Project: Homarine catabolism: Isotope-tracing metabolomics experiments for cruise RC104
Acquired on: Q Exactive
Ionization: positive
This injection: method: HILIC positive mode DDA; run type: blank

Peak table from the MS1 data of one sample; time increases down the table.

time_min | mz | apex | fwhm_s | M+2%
11.28 | 236.9261 | 1.1e4 | 26 | -
11.28 | 302.9538 | 1.1e4 | 6 | -
11.28 | 162.0760 | 1.0e4 | 17 | -
11.28 | 82.0531 | 9.0e3 | 22 | -
11.28 | 219.0046 | 6.7e3 | 10 | -
11.30 | 216.9715 | 2.5e4 | 15 | -
11.30 | 104.1072 | 1.9e4 | 19 | -
11.30 | 139.9723 | 1.4e4 | 7 | -
11.30 | 241.0236 | 1.3e4 | 28 | -
11.30 | 164.6115 | 9.1e3 | 11 | -
11.30 | 130.1338 | 8.3e3 | 11 | -
11.30 | 76.0763 | 6.6e3 | 9 | -
11.33 | 120.0656 | 3.5e4 | 19 | -
11.33 | 117.1136 | 3.3e4 | 7 | -
11.33 | 215.0889 | 1.4e4 | 22 | -
11.33 | 117.0661 | 1.4e4 | 82 | -
11.33 | 99.5315 | 9.5e3 | 18 | -
11.33 | 198.1276 | 8.9e3 | 29 | -
11.35 | 279.0011 | 2.6e4 | 10 | -
11.35 | 123.0653 | 1.2e4 | 30 | -
11.35 | 132.1019 | 1.0e4 | 21 | -
11.35 | 126.0219 | 1.0e4 | 20 | -
11.35 | 165.0507 | 9.6e3 | 43 | -
11.35 | 146.0811 | 9.3e3 | 18 | -
11.35 | 102.0553 | 9.0e3 | 22 | -
11.35 | 178.1225 | 8.2e3 | 28 | -
11.35 | 219.0472 | 6.6e3 | 9 | -
11.37 | 158.9860 | 2.3e4 | 54 | -
11.37 | 179.0538 | 2.1e4 | 60 | -
11.37 | 144.0517 | 2.0e4 | 90 | -
11.37 | 167.0613 | 1.7e4 | 28 | -
11.37 | 543.9407 | 1.7e4 | 14 | -
11.37 | 368.9574 | 1.3e4 | 15 | -
11.37 | 106.0379 | 1.3e4 | 128 | -
11.37 | 454.9601 | 1.2e4 | 29 | -
11.37 | 162.9844 | 1.1e4 | 125 | -
11.37 | 504.9117 | 5.6e3 | 10 | -
11.40 | 73.0654 | 3.1e4 | 29 | -
11.40 | 352.9798 | 2.5e4 | 164 | -
11.40 | 194.0774 | 2.1e4 | 16 | -
11.40 | 500.9474 | 1.3e4 | 57 | -
11.40 | 184.0748 | 9.5e3 | 10 | -
11.40 | 545.9381 | 7.9e3 | 9 | -
11.40 | 399.9683 | 6.4e3 | 15 | -
11.42 | 95.0495 | 2.9e4 | 17 | -
11.42 | 438.9974 | 2.5e4 | 89 | -
11.42 | 123.3942 | 2.0e4 | 8 | -
11.42 | 122.6880 | 1.9e4 | 25 | -
11.42 | 156.9838 | 1.8e4 | 8 | -
11.42 | 163.5244 | 1.3e4 | 24 | -
11.42 | 256.2632 | 1.2e4 | 14 | -
11.42 | 329.9639 | 1.1e4 | 29 | -
11.42 | 184.1807 | 1.1e4 | 36 | -
11.42 | 186.9608 | 9.2e3 | 35 | -
11.42 | 669.8654 | 8.3e3 | 7 | -
11.42 | 286.2122 | 7.5e3 | 15 | -
11.42 | 185.0770 | 6.8e3 | 11 | -
11.44 | 222.0239 | 1.7e4 | 64 | -
11.44 | 168.0253 | 1.4e4 | 56 | -
11.44 | 182.0278 | 1.1e4 | 50 | -
11.44 | 112.0620 | 1.0e4 | 23 | -
11.44 | 747.8304 | 8.4e3 | 19 | -
11.44 | 261.1431 | 6.1e3 | 8 | -
11.46 | 151.0352 | 3.2e4 | 200 | -
11.46 | 185.0258 | 2.4e4 | 60 | -
11.46 | 453.9736 | 1.9e4 | 19 | -
11.46 | 279.1588 | 1.4e4 | 8 | -
11.46 | 74.5311 | 1.3e4 | 100 | -
11.46 | 226.0239 | 1.0e4 | 53 | -
11.46 | 128.1182 | 9.8e3 | 49 | -
11.46 | 192.9540 | 6.3e3 | 11 | -
11.49 | 414.9802 | 3.0e4 | 96 | -
11.49 | 159.0764 | 1.4e4 | 15 | -
11.49 | 99.0556 | 1.4e4 | 63 | -
11.49 | 172.1523 | 1.1e4 | 104 | -
11.49 | 352.2590 | 9.9e3 | 29 | -
11.49 | 324.9675 | 8.8e3 | 12 | -
11.49 | 671.8639 | 8.6e3 | 18 | -
11.49 | 65.0267 | 8.4e3 | 52 | -
11.49 | 122.9131 | 7.3e3 | 15 | -
11.51 | 271.0078 | 3.0e4 | 150 | -
11.51 | 215.0882 | 1.6e4 | 16 | -
11.51 | 315.0034 | 1.4e4 | 26 | -
11.51 | 100.0397 | 1.3e4 | 70 | -
11.51 | 230.2477 | 8.8e3 | 22 | -
11.53 | 234.0693 | 1.4e4 | 18 | -
11.53 | 128.0707 | 7.6e3 | 5 | -
11.53 | 358.2008 | 7.2e3 | 19 | -
11.55 | 95.5459 | 2.7e4 | 191 | -
11.55 | 397.9706 | 2.1e4 | 136 | -
11.55 | 333.1289 | 1.4e4 | 32 | -
11.55 | 74.0328 | 1.3e4 | 112 | -
11.55 | 129.0658 | 1.1e4 | 17 | -
11.55 | 669.8648 | 1.0e4 | 12 | -
11.55 | 270.1479 | 7.5e3 | 22 | -
11.55 | 212.9383 | 7.4e3 | 19 | -
11.58 | 311.9658 | 1.6e4 | 40 | -
11.58 | 156.9840 | 1.5e4 | 21 | -
11.58 | 257.1527 | 1.5e4 | 74 | -
11.58 | 71.0691 | 1.1e4 | 214 | -
11.58 | 103.0869 | 1.1e4 | 82 | -
11.58 | 294.9785 | 9.6e3 | 49 | -
11.58 | 145.9342 | 8.1e3 | 10 | -
11.58 | 304.2479 | 7.8e3 | 23 | -
11.60 | 95.0495 | 2.7e4 | 11 | -
11.60 | 95.0475 | 2.7e4 | 77 | -
11.60 | 123.3942 | 1.4e4 | 12 | -
11.60 | 123.0150 | 1.3e4 | 109 | -
11.60 | 498.9145 | 1.2e4 | 162 | -
11.60 | 415.9812 | 1.2e4 | 147 | -
11.60 | 273.2534 | 1.2e4 | 22 | -
11.60 | 159.0077 | 1.0e4 | 29 | -
11.60 | 413.9478 | 7.2e3 | 16 | -
11.60 | 627.9104 | 7.0e3 | 10 | -
11.60 | 75.0941 | 6.1e3 | 6 | -
11.60 | 123.6508 | 5.7e3 | 18 | -
11.62 | 223.9865 | 3.0e4 | 184 | -
11.62 | 501.9133 | 2.5e4 | 160 | -
11.62 | 416.9776 | 1.7e4 | 15 | -
11.62 | 503.9106 | 1.5e4 | 32 | -
11.62 | 125.0470 | 1.3e4 | 53 | -
11.62 | 185.0332 | 8.5e3 | 10 | -
11.62 | 330.9750 | 8.2e3 | 15 | -
11.62 | 434.9292 | 8.1e3 | 39 | -
11.62 | 164.9812 | 7.7e3 | 22 | -
11.62 | 127.0173 | 6.5e3 | 10 | -
11.65 | 225.2071 | 2.1e4 | 131 | -
11.65 | 280.0018 | 1.5e4 | 42 | -
11.65 | 502.9143 | 1.5e4 | 42 | -
11.65 | 343.2950 | 1.4e4 | 46 | -
11.65 | 123.0654 | 1.2e4 | 75 | -
11.65 | 480.9397 | 1.0e4 | 19 | -
11.65 | 275.0907 | 9.5e3 | 58 | -
11.65 | 268.9769 | 9.4e3 | 19 | -
11.65 | 164.1056 | 9.1e3 | 73 | -
11.67 | 542.9399 | 2.6e4 | 167 | -
11.67 | 115.5573 | 2.4e4 | 117 | -
11.67 | 439.9936 | 2.3e4 | 104 | -
11.67 | 648.8848 | 1.6e4 | 25 | -
11.67 | 168.0502 | 1.4e4 | 193 | -
11.67 | 111.0555 | 1.2e4 | 55 | -
11.67 | 123.1122 | 1.2e4 | 22 | -
11.67 | 545.9386 | 9.4e3 | 15 | -
11.67 | 98.0716 | 8.3e3 | 16 | -
11.67 | 710.8792 | 7.6e3 | 15 | -
11.67 | 142.1226 | 7.5e3 | 38 | -
11.67 | 122.9685 | 7.5e3 | 14 | -
11.67 | 664.8623 | 6.0e3 | 10 | -
11.69 | 649.8810 | 1.4e4 | 38 | -
11.69 | 354.9773 | 1.4e4 | 30 | -
11.69 | 315.9986 | 1.3e4 | 33 | -
11.69 | 225.9840 | 1.2e4 | 118 | -
11.69 | 409.9838 | 1.1e4 | 57 | -
11.69 | 123.6736 | 6.4e3 | 20 | -
11.71 | 243.0163 | 1.4e4 | 115 | -
11.71 | 288.9999 | 1.2e4 | 54 | -
11.71 | 84.0449 | 9.8e3 | 24 | -
11.71 | 313.1430 | 9.5e3 | 62 | -
11.71 | 350.0167 | 9.2e3 | 52 | -
11.71 | 186.1851 | 8.8e3 | 28 | -
11.71 | 242.9955 | 7.5e3 | 25 | -
11.74 | 181.0476 | 2.6e4 | 39 | -
11.74 | 523.8953 | 1.9e4 | 52 | -
11.74 | 370.9903 | 1.0e4 | 20 | -
11.74 | 290.2685 | 9.7e3 | 24 | -
11.74 | 139.9878 | 9.2e3 | 46 | -
11.74 | 94.0529 | 7.9e3 | 14 | -
11.74 | 301.9515 | 7.1e3 | 11 | -
11.74 | 226.1799 | 7.0e3 | 16 | -
11.76 | 142.0479 | 1.9e4 | 52 | -
11.76 | 132.1019 | 1.4e4 | 26 | -
11.76 | 499.9509 | 1.2e4 | 67 | -
11.76 | 228.0189 | 9.8e3 | 50 | -
11.76 | 384.4024 | 9.1e3 | 60 | -
11.76 | 107.0607 | 7.4e3 | 31 | -
11.76 | 382.9580 | 7.4e3 | 14 | -
11.76 | 452.9270 | 7.2e3 | 20 | -
11.79 | 101.1077 | 3.1e4 | 106 | -
11.79 | 123.0073 | 2.4e4 | 181 | -
11.79 | 394.0064 | 1.3e4 | 45 | -
11.79 | 98.9845 | 8.7e3 | 13 | -
11.79 | 603.8935 | 7.6e3 | 17 | -
11.79 | 413.9963 | 6.3e3 | 9 | -
11.79 | 210.0582 | 5.9e3 | 6 | -
11.79 | 200.0064 | 5.8e3 | 18 | -
11.81 | 498.9499 | 1.8e4 | 122 | -
11.81 | 544.9375 | 1.5e4 | 94 | -
11.81 | 626.9093 | 1.3e4 | 35 | -
11.81 | 130.1339 | 9.9e3 | 39 | -
11.81 | 197.9947 | 9.3e3 | 35 | -
11.81 | 115.9642 | 9.1e3 | 49 | -
11.81 | 187.1263 | 8.7e3 | 28 | -
11.81 | 504.9118 | 7.9e3 | 11 | -
11.81 | 344.9551 | 7.3e3 | 17 | -
11.81 | 747.8305 | 7.2e3 | 23 | -
11.81 | 296.0453 | 6.7e3 | 12 | -
11.83 | 67.0423 | 2.7e4 | 172 | -
11.83 | 312.0159 | 1.2e4 | 33 | -
11.83 | 234.1851 | 9.9e3 | 60 | -
11.83 | 83.0393 | 7.6e3 | 13 | -
11.83 | 145.0276 | 7.5e3 | 39 | -
11.83 | 103.5513 | 6.0e3 | 9 | -
11.86 | 146.0923 | 2.4e4 | 17 | -
11.86 | 123.3942 | 1.7e4 | 13 | -
11.86 | 163.5245 | 1.3e4 | 10 | -
11.86 | 164.6119 | 1.1e4 | 11 | -
11.86 | 390.9392 | 9.5e3 | 20 | -
11.86 | 470.9375 | 8.8e3 | 24 | -
11.88 | 284.1965 | 2.9e4 | 193 | -
11.88 | 113.0711 | 9.4e3 | 21 | -
11.88 | 669.8651 | 8.9e3 | 40 | -
11.88 | 170.0269 | 8.6e3 | 27 | -
11.88 | 104.9081 | 6.3e3 | 21 | -
11.88 | 123.0554 | 6.3e3 | 11 | -
11.90 | 224.0365 | 2.1e4 | 171 | -
11.90 | 368.9574 | 1.7e4 | 47 | -
11.90 | 558.9172 | 1.5e4 | 61 | -
11.90 | 128.1183 | 9.8e3 | 20 | -
11.90 | 200.0446 | 9.0e3 | 49 | -
11.90 | 167.0126 | 6.1e3 | 9 | -
11.90 | 192.1747 | 5.8e3 | 16 | -
11.93 | 127.0727 | 3.2e4 | 203 | -
11.93 | 183.0326 | 1.4e4 | 43 | -
11.93 | 198.9969 | 1.2e4 | 20 | -
11.93 | 131.0815 | 1.1e4 | 100 | -
11.93 | 525.8927 | 1.1e4 | 42 | -
11.93 | 440.9951 | 7.5e3 | 11 | -
11.93 | 195.0877 | 7.1e3 | 11 | -
11.93 | 99.0920 | 6.9e3 | 13 | -
11.93 | 129.1022 | 6.1e3 | 11 | -
11.93 | 239.9882 | 6.0e3 | 23 | -
11.95 | 201.0011 | 1.3e4 | 46 | -
11.95 | 99.9877 | 1.2e4 | 53 | -
11.95 | 114.1046 | 1.1e4 | 57 | -
11.95 | 512.8945 | 9.3e3 | 27 | -
11.98 | 159.0170 | 1.5e4 | 40 | -
11.98 | 286.9853 | 9.3e3 | 54 | -
11.98 | 195.1222 | 6.1e3 | 17 | -
12.00 | 215.0890 | 1.7e4 | 18 | -
12.00 | 418.9515 | 1.0e4 | 61 | -
12.00 | 315.0034 | 1.0e4 | 67 | -
12.00 | 95.0859 | 9.1e3 | 14 | -
12.00 | 295.9776 | 8.6e3 | 27 | -
12.00 | 285.9883 | 6.8e3 | 13 | -
12.02 | 140.0667 | 2.6e4 | 176 | -
12.02 | 68.0501 | 1.7e4 | 42 | -
12.02 | 126.0349 | 1.7e4 | 132 | -
12.02 | 396.3944 | 1.5e4 | 64 | -
12.02 | 242.9956 | 1.0e4 | 18 | -
12.02 | 436.3417 | 9.2e3 | 155 | -
12.02 | 141.1133 | 8.8e3 | 10 | -
12.02 | 123.1122 | 7.4e3 | 8 | -
12.02 | 142.0037 | 6.8e3 | 13 | -
12.02 | 375.1156 | 6.6e3 | 9 | -
12.02 | 82.0531 | 6.2e3 | 23 | -
12.02 | 456.9577 | 5.6e3 | 11 | -
12.05 | 360.1496 | 3.2e4 | 23 | -
12.05 | 209.0518 | 1.6e4 | 13 | -
12.05 | 198.1276 | 9.5e3 | 55 | -
12.05 | 184.0749 | 7.5e3 | 31 | -
12.07 | 95.0495 | 3.4e4 | 28 | -
12.07 | 226.0340 | 8.7e3 | 27 | -
12.07 | 161.0141 | 7.9e3 | 23 | -
12.07 | 117.1388 | 6.9e3 | 20 | -
12.07 | 112.0620 | 6.7e3 | 16 | -
12.07 | 301.9516 | 6.7e3 | 10 | -
12.09 | 240.9855 | 1.1e4 | 50 | -
12.09 | 135.1016 | 9.4e3 | 34 | -
12.09 | 176.0254 | 9.3e3 | 32 | -
12.12 | 259.0080 | 1.6e4 | 53 | -
12.12 | 642.8868 | 1.0e4 | 79 | -
12.12 | 142.0072 | 9.4e3 | 11 | -
12.12 | 93.0344 | 7.3e3 | 13 | -
12.12 | 123.0246 | 6.3e3 | 10 | -
12.14 | 115.0602 | 1.9e4 | 8 | -
12.14 | 91.5428 | 1.3e4 | 25 | -
12.14 | 178.0824 | 1.2e4 | 133 | -
12.14 | 137.0559 | 1.2e4 | 75 | -
12.14 | 133.0633 | 9.8e3 | 35 | -
12.14 | 212.9382 | 9.0e3 | 33 | -
12.14 | 710.8784 | 6.6e3 | 10 | -
12.16 | 334.0892 | 1.9e4 | 137 | -
12.16 | 163.5244 | 1.2e4 | 18 | -
12.16 | 253.9521 | 1.1e4 | 114 | -
12.16 | 304.9366 | 9.2e3 | 10 | -
12.16 | 181.1626 | 7.6e3 | 10 | -
12.16 | 119.0358 | 6.8e3 | 14 | -
12.16 | 627.9105 | 6.7e3 | 15 | -
12.19 | 647.8830 | 1.9e4 | 56 | -
12.19 | 123.3941 | 1.7e4 | 14 | -
12.19 | 272.1424 | 1.7e4 | 53 | -
12.19 | 164.6117 | 1.1e4 | 80 | -
12.19 | 663.8608 | 1.1e4 | 75 | -
12.19 | 164.0279 | 8.9e3 | 86 | -
12.19 | 374.9618 | 7.8e3 | 6 | -
12.19 | 112.0876 | 7.3e3 | 17 | -
12.19 | 270.1479 | 7.0e3 | 13 | -
12.19 | 413.9485 | 6.7e3 | 10 | -
12.21 | 115.0592 | 2.0e4 | 65 | -
12.21 | 88.0398 | 1.0e4 | 23 | -
12.21 | 309.9535 | 8.8e3 | 70 | -
12.21 | 329.2795 | 7.9e3 | 16 | -
12.21 | 115.0949 | 6.9e3 | 18 | -
12.21 | 65.0117 | 6.1e3 | 6 | -
12.23 | 180.0616 | 2.6e4 | 12 | -
12.23 | 99.0407 | 1.5e4 | 93 | -
12.23 | 253.9611 | 9.2e3 | 22 | -
12.23 | 209.0701 | 7.6e3 | 44 | -
12.26 | 132.0655 | 3.6e4 | 22 | -
12.26 | 76.0399 | 3.3e4 | 19 | -
12.26 | 210.0723 | 1.4e4 | 19 | -
12.26 | 215.0872 | 1.3e4 | 30 | -
12.26 | 193.1335 | 1.1e4 | 50 | -
12.26 | 329.9639 | 1.0e4 | 64 | -
12.26 | 330.9751 | 8.7e3 | 13 | -
12.26 | 243.2064 | 7.7e3 | 15 | -
12.26 | 63.0641 | 7.6e3 | 8 | -
12.26 | 329.9791 | 7.5e3 | 11 | -
12.26 | 89.0602 | 7.4e3 | 11 | -
12.26 | 184.1808 | 6.2e3 | 22 | -
12.28 | 208.1694 | 9.6e3 | 27 | -
12.28 | 312.0159 | 9.5e3 | 58 | -
12.28 | 252.1438 | 8.4e3 | 9 | -
12.28 | 290.2686 | 7.5e3 | 21 | -
12.28 | 202.0397 | 7.2e3 | 12 | -
12.28 | 434.9295 | 7.2e3 | 11 | -
12.28 | 222.9523 | 6.3e3 | 9 | -
12.30 | 168.0687 | 7.1e3 | 15 | -
12.30 | 295.9776 | 6.9e3 | 6 | -
12.33 | 179.1623 | 8.7e3 | 36 | -
12.33 | 101.0794 | 7.1e3 | 11 | -
12.34 | 183.1603 | 2.3e4 | 100 | -
12.34 | 106.0528 | 1.5e4 | 54 | -
12.34 | 184.0372 | 1.4e4 | 7 | -
12.34 | 242.9954 | 1.1e4 | 20 | -
12.34 | 224.9872 | 8.8e3 | 42 | -
12.36 | 222.0572 | 1.2e4 | 85 | -
12.36 | 353.9807 | 1.0e4 | 47 | -
12.36 | 187.1262 | 8.6e3 | 65 | -
12.39 | 165.0508 | 9.2e3 | 107 | -
12.39 | 128.1183 | 8.9e3 | 39 | -
12.39 | 346.0091 | 8.7e3 | 11 | -
12.39 | 112.0508 | 7.4e3 | 19 | -
12.39 | 186.9608 | 7.4e3 | 9 | -
12.39 | 149.0134 | 7.0e3 | 32 | -
12.39 | 220.9193 | 6.8e3 | 15 | -
12.41 | 261.1430 | 9.0e3 | 22 | -
12.41 | 83.0393 | 7.7e3 | 19 | -
12.43 | 62.9824 | 8.9e3 | 16 | -
12.43 | 98.0604 | 7.4e3 | 16 | -
12.43 | 217.1068 | 6.6e3 | 11 | -
12.46 | 98.9950 | 3.3e4 | 194 | -
12.46 | 95.0495 | 3.1e4 | 10 | -
12.46 | 89.0714 | 1.4e4 | 39 | -
12.46 | 273.1264 | 1.0e4 | 83 | -
12.46 | 123.0158 | 1.0e4 | 35 | -
12.46 | 97.0845 | 8.6e3 | 36 | -
12.46 | 165.1466 | 8.5e3 | 55 | -
12.48 | 159.0764 | 3.5e4 | 18 | -
12.48 | 496.9170 | 2.6e4 | 186 | -
12.48 | 240.0140 | 9.2e3 | 13 | -
12.48 | 97.0013 | 5.7e3 | 13 | -
12.51 | 113.0712 | 1.0e4 | 69 | -
12.51 | 370.9903 | 7.5e3 | 14 | -
12.51 | 197.9719 | 7.5e3 | 25 | -
12.53 | 142.0018 | 2.1e4 | 108 | -
12.53 | 308.9901 | 1.2e4 | 56 | -
12.53 | 130.1338 | 9.9e3 | 32 | -
12.53 | 234.1850 | 9.9e3 | 11 | -
12.55 | 254.9987 | 1.9e4 | 53 | -
12.55 | 524.8964 | 1.4e4 | 28 | -
12.55 | 390.9392 | 1.1e4 | 140 | -
12.55 | 181.9942 | 9.8e3 | 68 | -
12.55 | 186.1851 | 8.3e3 | 30 | -
12.55 | 626.9089 | 7.7e3 | 40 | -
12.55 | 301.9516 | 7.7e3 | 18 | -
12.55 | 324.2166 | 7.5e3 | 30 | -
12.55 | 133.0634 | 7.3e3 | 17 | -
12.55 | 665.8584 | 5.6e3 | 11 | -
12.58 | 398.9672 | 2.4e4 | 170 | -
12.58 | 239.9639 | 1.9e4 | 37 | -
12.58 | 111.5410 | 1.3e4 | 10 | -
12.58 | 178.1225 | 1.3e4 | 50 | -
12.58 | 170.0268 | 9.4e3 | 11 | -
12.58 | 240.1421 | 7.9e3 | 25 | -
12.58 | 344.9550 | 7.2e3 | 15 | -
12.58 | 285.9884 | 7.1e3 | 18 | -
12.58 | 275.0908 | 6.9e3 | 18 | -
12.58 | 268.9769 | 6.7e3 | 19 | -
12.58 | 241.9821 | 5.8e3 | 11 | -
12.60 | 236.0738 | 9.2e3 | 72 | -
12.60 | 158.1539 | 8.7e3 | 18 | -
12.60 | 434.9293 | 8.6e3 | 12 | -
12.60 | 329.9787 | 6.4e3 | 15 | -
12.63 | 122.6881 | 1.9e4 | 19 | -
12.63 | 215.0889 | 1.9e4 | 32 | -
12.63 | 123.3942 | 1.8e4 | 18 | -
12.63 | 125.0470 | 1.3e4 | 129 | -
12.63 | 241.0224 | 1.2e4 | 26 | -
12.63 | 112.0997 | 1.1e4 | 248 | -
